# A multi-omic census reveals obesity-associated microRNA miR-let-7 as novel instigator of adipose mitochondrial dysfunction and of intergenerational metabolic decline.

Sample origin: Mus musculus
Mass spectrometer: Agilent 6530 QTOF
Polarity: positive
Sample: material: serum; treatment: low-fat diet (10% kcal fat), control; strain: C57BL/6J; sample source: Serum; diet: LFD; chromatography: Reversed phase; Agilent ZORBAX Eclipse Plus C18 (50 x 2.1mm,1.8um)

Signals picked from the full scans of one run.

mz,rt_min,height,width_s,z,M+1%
64.082,1.28,1.3e3,13,-,-
333.174,1.28,1.2e3,3,-,-
477.173,1.28,8.4e2,2,-,-
428.288,1.28,8.1e2,2,-,-
64.105,1.28,6.8e2,10,-,-
86.096,1.28,2.0e3,2,-,-
186.108,1.28,1.1e3,2,-,-
130.526,1.28,9.5e2,3,-,-
178.118,1.28,8.8e2,4,-,-
88.076,1.28,8.1e2,5,-,-
189.089,1.29,2.6e3,4,-,-
186.074,1.29,1.3e3,3,-,-
323.003,1.29,1.2e3,4,-,-
274.176,1.29,9.4e2,2,-,-
60.046,1.29,7.0e2,12,-,-
100.076,1.29,2.6e3,7,-,-
158.003,1.29,2.3e3,8,-,-
357.212,1.29,1.9e3,3,-,-
233.047,1.29,8.7e2,6,-,-
105.109,1.29,7.3e2,2,-,-
164.094,1.30,2.0e3,7,-,-
130.006,1.30,9.9e2,7,-,-
106.169,1.30,8.7e2,2,-,-
194.115,1.30,8.3e2,3,-,-
419.315,1.30,7.1e2,19,-,-
102.013,1.31,1.2e3,7,-,-
136.054,1.31,1.1e3,4,-,-
76.040,1.31,2.2e3,3,-,-
118.049,1.31,2.2e3,3,-,-
158.964,1.31,1.8e3,9,-,-
383.113,1.31,1.8e3,3,-,-
127.040,1.31,8.3e2,7,-,-
261.011,1.31,8.0e2,3,-,-
162.014,1.32,2.5e3,3,-,-
125.985,1.32,1.8e3,6,-,-
265.023,1.32,9.2e2,5,-,-
275.162,1.32,1.7e3,1,-,-
165.013,1.32,1.5e3,3,-,-
270.960,1.33,2.8e3,1,-,-
113.035,1.33,1.5e3,2,-,-
220.118,1.33,1.1e3,3,-,-
460.969,1.33,1.0e3,3,-,-
242.087,1.33,9.9e2,2,-,-
144.100,1.34,3.1e3,3,-,-
571.039,1.34,2.7e3,1,-,-
310.973,1.34,2.5e3,3,-,-
259.006,1.34,2.2e3,2,-,-
359.045,1.34,1.9e3,1,-,-
250.975,1.34,1.6e3,3,-,-
375.014,1.34,1.6e3,3,-,-
167.031,1.34,1.6e3,1,-,-
418.987,1.34,1.3e3,2,-,-
343.161,1.34,7.5e2,2,-,-
541.084,1.34,6.7e2,1,-,-
397.035,1.34,2.0e3,2,-,-
294.020,1.34,2.0e3,2,-,-
282.124,1.34,1.7e3,2,-,-
286.139,1.34,1.7e3,2,-,-
348.070,1.34,1.7e3,7,-,-
245.064,1.34,1.4e3,3,-,-
268.961,1.34,1.1e3,2,-,-
299.957,1.34,1.1e3,2,-,-
761.044,1.34,1.1e3,2,-,-
633.065,1.34,1.1e3,1,-,-
228.977,1.34,9.9e2,2,-,-
347.024,1.34,8.7e2,2,-,-
379.032,1.34,8.0e2,1,-,-
270.042,1.34,7.7e2,2,-,-
894.366,1.34,6.8e2,2,-,-
176.055,1.35,2.2e3,2,-,-
182.985,1.35,2.0e3,11,-,-
148.006,1.35,1.7e3,4,-,-
447.688,1.35,1.3e3,2,-,-
158.041,1.35,1.2e3,2,-,-
252.987,1.35,1.0e3,2,-,-
258.110,1.35,9.5e2,2,-,-
387.047,1.35,7.9e2,3,-,-
102.127,1.35,7.5e2,2,-,-
198.037,1.36,3.5e3,2,-,-
156.069,1.36,2.8e3,2,-,-
178.994,1.36,1.7e3,2,-,-
373.051,1.36,1.1e3,2,-,-
332.965,1.36,7.9e2,2,-,-
303.032,1.36,3.4e3,1,-,-
272.955,1.36,1.2e3,3,-,-
176.099,1.36,1.2e3,3,-,-
600.103,1.37,1.6e3,2,-,-
150.977,1.37,1.5e3,2,-,-
622.084,1.37,1.0e3,2,-,-
286.936,1.37,7.0e2,2,-,-
160.133,1.37,4.1e3,7,-,-
362.051,1.37,1.6e3,2,-,-
164.922,1.37,1.6e3,3,-,-
143.118,1.37,1.3e3,2,-,-
247.017,1.37,1.1e3,2,-,-
152.152,1.38,2.0e3,3,-,-
158.118,1.38,1.4e3,2,-,-
427.096,1.38,1.1e3,5,-,-
154.057,1.38,1.1e3,2,-,-
246.056,1.38,8.6e2,3,-,-
